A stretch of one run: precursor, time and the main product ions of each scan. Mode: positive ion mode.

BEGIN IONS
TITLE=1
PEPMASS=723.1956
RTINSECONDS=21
185.0429 3
203.0531 5
365.1059 61
366.1093 8
367.1114 2
379.1226 2
381.0804 100
382.0838 16
383.0800 8
541.1740 6
END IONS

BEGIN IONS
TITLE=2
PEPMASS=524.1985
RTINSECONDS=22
119.0501 5
123.0456 10
127.0404 2
136.0757 64
137.0796 6
145.0492 4
147.0437 10
165.0546 82
166.0595 10
182.0816 100
183.0840 11
365.1061 16
END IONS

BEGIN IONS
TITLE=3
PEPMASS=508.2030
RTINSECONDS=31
120.0810 84
121.0845 9
131.0484 4
149.0587 7
166.0864 100
167.0903 10
END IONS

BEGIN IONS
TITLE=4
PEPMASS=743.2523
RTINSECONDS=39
130.0473 4
136.0760 12
165.0556 15
182.0817 55
183.0851 4
248.0934 6
294.0961 8
311.1239 100
312.1280 16
313.1318 2
END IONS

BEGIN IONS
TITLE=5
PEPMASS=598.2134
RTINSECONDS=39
120.0817 63
121.0832 5
131.0453 5
139.0380 3
149.0586 10
166.0870 100
167.0884 9
182.0806 2
311.1247 2
END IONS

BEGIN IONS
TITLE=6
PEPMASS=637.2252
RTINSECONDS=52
146.0608 5
159.0915 2
188.0704 100
189.0736 13
205.0973 37
206.1019 7
END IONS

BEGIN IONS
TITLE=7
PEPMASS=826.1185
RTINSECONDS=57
188.0710 23
189.0732 3
205.0976 15
622.0286 100
623.0319 15
624.0295 2
END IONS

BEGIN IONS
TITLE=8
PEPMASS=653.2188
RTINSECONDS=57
146.0594 5
159.0926 2
188.0708 100
189.0748 12
205.0976 37
206.0998 5
447.1339 3
END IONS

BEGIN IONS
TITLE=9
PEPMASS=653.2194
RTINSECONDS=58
146.0584 6
188.0711 100
189.0738 12
205.0974 40
206.1006 5
447.1339 3
END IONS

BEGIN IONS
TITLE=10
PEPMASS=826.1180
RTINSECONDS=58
188.0706 26
189.0754 3
205.0975 16
206.1005 3
622.0292 100
623.0317 15
END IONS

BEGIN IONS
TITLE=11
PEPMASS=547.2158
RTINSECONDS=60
146.0625 8
188.0704 100
189.0752 12
205.0967 26
206.1018 3
345.1342 5
367.2331 3
545.2455 3
END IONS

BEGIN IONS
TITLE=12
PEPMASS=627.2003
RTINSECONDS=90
166.0870 6
222.0404 13
240.0567 15
305.0800 5
333.0769 18
334.0781 7
351.0862 100
352.0904 16
369.0953 21
498.1481 14
623.0346 5
624.0322 46
625.0391 11
627.1931 10
END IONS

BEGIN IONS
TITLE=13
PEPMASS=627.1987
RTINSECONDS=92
222.0482 9
240.0531 12
295.1266 8
315.0679 7
333.0750 16
334.0773 6
351.0857 100
352.0876 11
369.1019 8
462.1257 5
498.1559 10
624.0333 56
625.0395 9
627.2032 11
END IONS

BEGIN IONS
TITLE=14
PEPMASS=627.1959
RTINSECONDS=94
204.0215 5
240.0564 7
295.1295 8
324.0782 5
333.0739 12
351.0872 100
352.0876 11
353.0865 5
369.1014 32
462.1237 5
498.1592 11
624.0374 61
625.0379 5
627.2021 14
END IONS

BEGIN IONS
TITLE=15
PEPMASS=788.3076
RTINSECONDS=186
125.0586 14
127.0399 4
129.0556 4
203.0925 14
307.1628 19
308.1624 3
425.1422 5
453.2198 100
454.2231 14
455.2296 5
END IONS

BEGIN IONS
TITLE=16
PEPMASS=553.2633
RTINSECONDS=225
211.1423 3
535.2438 4
536.2432 3
551.2807 7
553.2625 100
END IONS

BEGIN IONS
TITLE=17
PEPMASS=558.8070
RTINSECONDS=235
181.0979 6
199.1081 7
209.0907 5
227.1046 4
241.1308 4
285.0931 4
347.0960 29
348.0987 4
389.2110 8
389.7121 4
495.2537 7
496.2544 4
557.1769 4
557.2579 100
END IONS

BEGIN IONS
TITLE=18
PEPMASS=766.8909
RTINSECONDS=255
217.1333 100
245.1291 82
249.1227 26
328.1664 38
346.1758 76
362.2069 21
465.2514 21
493.2447 42
494.2484 22
578.3328 25
606.3286 49
705.3950 38
706.3998 19
766.8900 68
END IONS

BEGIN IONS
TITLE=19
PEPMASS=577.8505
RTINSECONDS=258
70.0662 11
183.1495 100
184.1543 15
203.1023 11
211.1445 35
212.1482 6
249.1604 6
277.1562 7
374.2070 11
416.2299 8
433.2552 8
472.7824 35
473.2855 19
571.3543 9
END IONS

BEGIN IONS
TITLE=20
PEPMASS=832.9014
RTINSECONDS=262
120.0795 59
157.0974 49
185.0929 75
314.1469 34
332.1596 82
333.0631 49
401.1834 47
419.1926 57
548.2526 50
566.2625 36
679.3447 60
778.4152 77
779.4217 45
832.8979 100
END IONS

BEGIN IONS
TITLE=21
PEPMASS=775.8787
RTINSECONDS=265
120.0798 18
157.0967 34
185.0907 31
314.1490 18
332.1627 35
401.1854 22
419.1919 24
479.2340 15
566.2615 14
679.3449 21
773.3415 100
773.9189 26
774.3466 46
775.8750 29
END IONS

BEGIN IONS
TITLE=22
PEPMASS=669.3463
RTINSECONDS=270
173.0920 2
269.2234 3
288.2403 3
291.2666 3
343.1623 3
360.1040 2
385.1641 2
477.9814 2
540.0030 2
622.0282 63
623.0309 12
666.8426 2
669.3451 100
END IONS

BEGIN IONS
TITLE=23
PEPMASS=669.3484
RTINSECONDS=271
291.2661 6
309.2777 4
540.0082 3
622.0289 100
623.0347 12
624.0361 3
667.2670 3
669.3481 37
END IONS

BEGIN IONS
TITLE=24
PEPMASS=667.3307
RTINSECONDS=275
166.0891 8
325.1197 7
326.1212 7
337.1197 6
338.1281 5
491.2034 9
523.2280 5
540.0066 4
621.9229 7
622.0266 100
623.0262 17
632.2792 11
665.3210 5
667.3311 55
END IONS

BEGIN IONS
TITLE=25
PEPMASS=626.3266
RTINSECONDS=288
127.0391 4
145.0483 5
159.0896 3
187.1437 3
477.9973 4
478.9908 2
540.0155 2
541.0089 10
542.0095 3
559.0215 4
622.0292 6
622.9418 4
623.0311 100
624.0347 27
END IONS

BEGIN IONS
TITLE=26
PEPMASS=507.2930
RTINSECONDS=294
505.2777 11
507.2939 100
END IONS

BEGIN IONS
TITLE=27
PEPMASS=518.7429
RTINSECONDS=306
189.0059 11
203.0227 11
219.0173 14
261.0293 24
279.0389 67
335.0300 18
425.0980 35
437.3409 22
455.3546 65
456.3544 25
481.0880 100
482.0911 18
507.2384 34
507.7366 28
END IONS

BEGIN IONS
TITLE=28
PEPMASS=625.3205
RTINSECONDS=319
393.9688 2
455.9892 2
475.9938 3
477.9914 6
540.0060 11
541.0096 2
558.0173 4
622.0294 100
623.0318 28
END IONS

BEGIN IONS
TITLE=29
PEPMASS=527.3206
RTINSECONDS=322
203.0529 27
205.0722 4
347.2582 15
463.1564 29
464.1566 4
527.3192 100
END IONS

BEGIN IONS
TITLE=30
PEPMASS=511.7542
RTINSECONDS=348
203.0229 12
207.0326 11
219.0165 13
261.0287 17
279.0410 38
280.0623 21
293.0221 18
335.0269 31
425.0971 29
481.0881 100
482.0937 20
500.2447 33
500.7450 33
501.2492 12
END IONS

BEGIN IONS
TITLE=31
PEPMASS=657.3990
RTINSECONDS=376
481.3652 38
482.3688 7
657.3933 100
END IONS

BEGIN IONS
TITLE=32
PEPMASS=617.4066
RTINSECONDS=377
200.2376 17
265.0102 32
283.0190 80
335.2570 47
336.2591 16
393.9735 21
437.2016 79
438.2063 26
455.2190 30
455.9882 21
475.9930 19
477.9901 37
540.0091 100
558.0137 24
END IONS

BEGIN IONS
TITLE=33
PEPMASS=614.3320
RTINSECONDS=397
155.0093 9
173.0179 2
261.0403 3
263.2362 7
265.0071 3
283.0226 5
317.0597 3
335.0719 6
337.2743 100
338.2776 20
339.2774 5
439.2211 4
END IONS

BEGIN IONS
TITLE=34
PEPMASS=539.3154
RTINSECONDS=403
86.0971 11
95.0860 4
104.1078 7
146.9820 100
164.9912 6
184.0746 6
240.0987 10
337.2119 5
337.2740 82
338.2773 18
359.2557 7
483.2505 67
484.2500 12
539.3152 5
END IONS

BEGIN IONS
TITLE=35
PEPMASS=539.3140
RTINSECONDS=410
86.0967 4
104.1070 33
146.9816 15
184.0732 3
337.2039 3
337.2746 15
439.2208 3
473.1978 5
483.2483 100
484.2519 16
502.3302 5
539.3134 4
END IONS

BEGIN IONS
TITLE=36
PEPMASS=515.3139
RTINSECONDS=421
86.0962 4
104.1073 28
146.9821 19
184.0730 12
313.2737 22
314.2786 4
415.2213 3
459.2490 100
460.2509 17
478.3285 5
485.7765 2
515.3144 3
END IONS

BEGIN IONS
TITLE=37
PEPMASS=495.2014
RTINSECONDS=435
104.1066 17
184.0719 59
185.0774 5
236.1537 6
313.2829 5
339.2906 5
363.1056 100
364.1103 8
429.1487 44
430.1566 14
495.1991 11
END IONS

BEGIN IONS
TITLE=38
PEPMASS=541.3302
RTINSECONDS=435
86.0973 6
104.1070 26
146.9826 16
184.0732 3
339.2914 14
441.2432 3
483.2549 4
485.2634 100
486.2674 14
504.3430 4
539.3251 4
END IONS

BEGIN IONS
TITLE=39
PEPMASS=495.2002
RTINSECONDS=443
184.0748 34
339.2984 5
343.2200 5
363.1079 100
364.1112 13
429.1534 46
430.1552 16
495.1984 22
END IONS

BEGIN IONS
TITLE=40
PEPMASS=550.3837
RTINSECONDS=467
86.0968 4
104.1080 30
125.0003 9
184.0730 100
185.0712 5
532.3805 6
550.3864 30
END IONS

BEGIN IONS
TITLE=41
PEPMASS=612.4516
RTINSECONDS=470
95.0863 3
233.2267 3
295.2279 4
307.1954 31
308.2000 6
319.2250 100
320.2275 11
325.2039 11
335.1918 17
336.1958 3
353.2013 64
354.2022 11
371.2100 11
372.2131 3
END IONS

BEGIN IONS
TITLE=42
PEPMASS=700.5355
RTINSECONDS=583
248.2356 40
249.2414 11
250.2535 8
258.2412 8
262.2509 100
263.2580 21
280.2615 11
490.4597 12
502.4610 38
503.4636 13
520.4749 31
521.4775 11
682.5297 14
683.5294 10
END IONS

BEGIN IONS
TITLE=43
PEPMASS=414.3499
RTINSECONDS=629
123.0807 3
137.0600 2
150.0681 20
151.0748 100
152.0800 13
153.0549 3
163.0798 2
164.0839 4
177.0914 6
189.0901 2
191.1069 20
205.1238 4
414.3509 25
END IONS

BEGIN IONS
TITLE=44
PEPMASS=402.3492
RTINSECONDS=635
108.0547 3
121.0675 4
136.0522 34
137.0590 100
138.0670 45
149.0980 3
150.0668 15
151.0702 4
163.0749 8
177.0910 71
178.0940 12
191.1055 7
192.1131 3
402.3504 63
END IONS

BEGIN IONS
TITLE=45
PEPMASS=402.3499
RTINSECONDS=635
108.0572 5
121.0646 4
136.0515 34
137.0596 100
138.0668 42
139.0709 5
149.0954 4
150.0685 15
151.0738 5
163.0758 12
177.0905 87
178.0949 11
191.1072 8
402.3495 60
END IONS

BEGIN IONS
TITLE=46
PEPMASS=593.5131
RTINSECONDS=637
95.0866 11
109.0994 13
163.1502 5
239.2407 9
245.2289 8
257.2467 6
263.2362 17
313.2738 100
314.2755 30
337.2741 71
338.2743 14
339.2864 5
575.5060 18
576.5071 9
END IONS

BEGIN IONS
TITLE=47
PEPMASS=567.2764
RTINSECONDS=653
282.2804 18
299.3062 11
310.3094 17
438.3485 100
439.3511 31
440.3510 9
END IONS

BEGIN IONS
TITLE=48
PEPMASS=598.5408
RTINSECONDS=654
245.2284 7
250.2524 10
262.2543 74
263.2572 11
280.2652 61
281.2670 13
298.2755 47
299.2797 9
300.2945 10
562.5240 22
580.5298 100
581.5322 33
582.5308 8
598.5471 10
END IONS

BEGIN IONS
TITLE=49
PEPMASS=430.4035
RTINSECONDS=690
109.1072 5
149.0961 4
163.1133 5
165.0891 19
166.0880 5
173.1340 4
177.0936 5
430.4061 100
END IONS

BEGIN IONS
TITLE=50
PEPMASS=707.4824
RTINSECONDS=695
90.9789 5
639.4935 100
640.4962 51
641.5049 13
END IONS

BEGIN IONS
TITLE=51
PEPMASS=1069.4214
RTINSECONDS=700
133.0850 10
195.1226 6
239.1500 8
245.2277 17
263.2379 36
264.2418 6
283.1754 6
307.2635 100
308.2681 19
309.2726 10
542.3816 5
1044.2179 5
1066.7798 5
1069.4261 64
END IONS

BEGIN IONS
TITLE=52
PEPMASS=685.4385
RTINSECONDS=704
685.4363 100
685.5431 2
END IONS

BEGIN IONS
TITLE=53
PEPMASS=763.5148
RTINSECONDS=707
101.0709 100
102.0746 8
120.9659 15
164.0084 35
439.2262 5
599.5032 17
600.5049 10
621.4810 22
622.4852 14
664.3114 5
665.2753 3
719.4604 19
720.4641 6
763.5062 12
END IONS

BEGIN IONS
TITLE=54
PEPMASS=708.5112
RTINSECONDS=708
439.2033 9
495.2666 61
496.2718 26
497.2707 3
551.3309 90
552.3312 34
553.3340 4
607.3906 100
608.3927 38
609.3990 13
663.4536 88
664.4570 43
665.4617 10
708.5132 3
END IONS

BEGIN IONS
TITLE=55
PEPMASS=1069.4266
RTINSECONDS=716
133.0863 8
151.1050 8
165.1283 7
177.1120 9
239.1514 7
245.2327 8
263.2375 45
281.2439 8
283.1754 7
307.2635 100
308.2664 19
629.4166 11
861.0307 8
1069.4230 67
END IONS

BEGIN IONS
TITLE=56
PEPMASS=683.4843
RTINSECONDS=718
90.9734 3
325.2091 4
615.4965 100
616.4286 4
616.4968 51
617.5019 8
END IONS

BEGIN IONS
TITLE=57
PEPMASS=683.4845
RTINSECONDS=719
325.2126 4
608.3915 4
615.4311 7
615.4945 100
616.4963 51
617.4993 9
END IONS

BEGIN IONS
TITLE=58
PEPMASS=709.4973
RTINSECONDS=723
641.5123 100
642.5171 37
643.5131 12
644.5234 3
706.4671 4
END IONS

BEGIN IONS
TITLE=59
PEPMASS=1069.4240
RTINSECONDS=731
95.0850 6
133.0844 12
147.1130 5
163.1471 7
177.1139 6
245.2263 14
263.2362 22
283.1701 6
307.2633 100
308.2673 26
860.5159 9
861.0178 8
1067.7618 7
1069.4210 78
END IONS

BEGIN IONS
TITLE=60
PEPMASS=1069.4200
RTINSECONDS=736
133.0863 9
161.1318 6
195.1216 13
245.2276 12
263.2381 19
264.2416 8
307.2643 100
308.2682 17
585.4078 7
629.4291 6
860.5277 8
861.0161 8
861.5275 7
1069.4211 67
END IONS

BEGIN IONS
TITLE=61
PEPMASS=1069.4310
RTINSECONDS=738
133.0875 14
177.1078 6
195.1202 9
239.1518 12
245.2279 20
263.2382 28
307.2640 100
308.2687 23
585.3882 8
601.4734 8
860.5255 10
861.0156 13
1066.8031 7
1069.4225 82
END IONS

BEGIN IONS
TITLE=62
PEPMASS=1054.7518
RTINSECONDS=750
133.0859 14
147.1188 7
161.1319 8
177.1107 6
245.2316 17
263.2396 30
264.2406 12
283.1767 7
307.2628 98
308.2681 23
585.4028 14
821.6176 11
838.5098 8
1054.7471 100
END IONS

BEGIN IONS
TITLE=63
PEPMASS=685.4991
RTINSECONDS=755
90.9787 4
133.9751 5
617.5107 100
618.5187 46
619.5245 10
683.4310 4
END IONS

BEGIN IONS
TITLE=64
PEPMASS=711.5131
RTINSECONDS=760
597.4929 5
643.5261 100
644.5275 47
645.5360 13
END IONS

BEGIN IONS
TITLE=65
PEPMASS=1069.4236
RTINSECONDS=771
133.0848 8
175.1473 7
177.1096 8
195.1203 12
239.1496 9
245.2255 16
263.2366 20
281.2433 7
307.2637 99
308.2629 17
860.5077 8
861.0209 8
1010.1398 7
1069.4231 100
END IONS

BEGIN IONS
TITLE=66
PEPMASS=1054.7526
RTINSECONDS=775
133.0867 13
175.1482 5
245.2259 10
263.2146 4
263.2396 18
283.1745 5
307.2627 100
308.2677 16
327.2000 6
629.4479 5
673.4514 5
838.4875 5
839.0034 8
1054.7496 68
END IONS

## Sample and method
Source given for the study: food metagenome
Acquired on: maXis
Study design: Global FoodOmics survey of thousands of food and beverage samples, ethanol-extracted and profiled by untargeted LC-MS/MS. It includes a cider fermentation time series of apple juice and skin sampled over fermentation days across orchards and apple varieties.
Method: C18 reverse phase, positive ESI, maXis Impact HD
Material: food
Extract: ethanol-water
Dataset: GFOP - Food - Plate1-26;28
Tags: Food, Global FoodOmics, GFOP, Beverage
Repository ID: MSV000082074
